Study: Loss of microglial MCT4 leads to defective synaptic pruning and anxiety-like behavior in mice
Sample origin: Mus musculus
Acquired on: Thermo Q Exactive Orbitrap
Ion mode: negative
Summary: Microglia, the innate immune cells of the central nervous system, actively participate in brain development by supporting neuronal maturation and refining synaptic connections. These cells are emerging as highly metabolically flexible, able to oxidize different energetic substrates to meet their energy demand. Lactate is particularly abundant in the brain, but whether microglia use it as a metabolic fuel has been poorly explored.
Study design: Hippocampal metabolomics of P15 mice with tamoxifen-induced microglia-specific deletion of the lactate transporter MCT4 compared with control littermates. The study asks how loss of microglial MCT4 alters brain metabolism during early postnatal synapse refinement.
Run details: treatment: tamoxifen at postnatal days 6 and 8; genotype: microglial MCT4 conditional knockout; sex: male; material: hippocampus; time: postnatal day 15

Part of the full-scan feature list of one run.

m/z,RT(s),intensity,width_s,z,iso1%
123.901,222,2.0e5,9,-,-
509.361,222,3.0e5,23,1,34
155.000,223,2.5e5,2,-,-
533.406,223,7.2e5,4,1,36
365.218,223,3.1e5,3,1,18
701.594,223,2.2e5,3,1,53
417.340,223,1.1e5,3,1,27
221.121,224,6.6e5,19,1,9
135.944,224,3.5e5,3,-,-
305.197,224,2.1e5,3,1,11
255.233,224,2.0e5,3,1,15
283.264,224,1.8e5,3,1,20
281.248,224,1.6e5,3,1,18
137.939,224,1.3e5,3,-,-
116.927,224,8.8e6,13,1,0
117.927,224,1.3e6,13,1,8
114.933,224,3.4e5,4,-,-
159.065,224,1.4e5,6,-,-
375.293,224,8.0e5,3,1,24
128.034,224,7.9e5,2,-,-
88.002,224,4.2e5,2,-,-
121.028,224,4.1e5,4,1,7
790.538,224,1.9e5,3,1,49
766.539,224,1.8e5,3,1,49
826.560,224,1.7e5,2,1,50
124.006,224,1.6e5,2,-,-
215.092,224,1.4e5,4,1,12
231.087,224,1.2e5,3,-,-
840.575,225,5.7e5,3,1,53
519.390,225,3.7e5,2,1,35
866.590,225,2.6e5,3,1,47
864.576,225,2.3e5,3,1,59
351.203,225,2.0e5,2,1,20
135.030,225,1.2e5,2,-,-
141.015,225,9.4e5,1,1,15
275.054,225,1.4e5,5,-,-
158.938,226,4.0e6,2,1,2
127.000,226,6.2e5,2,-,-
202.987,226,5.0e5,2,-,-
115.919,226,3.1e5,2,1,11
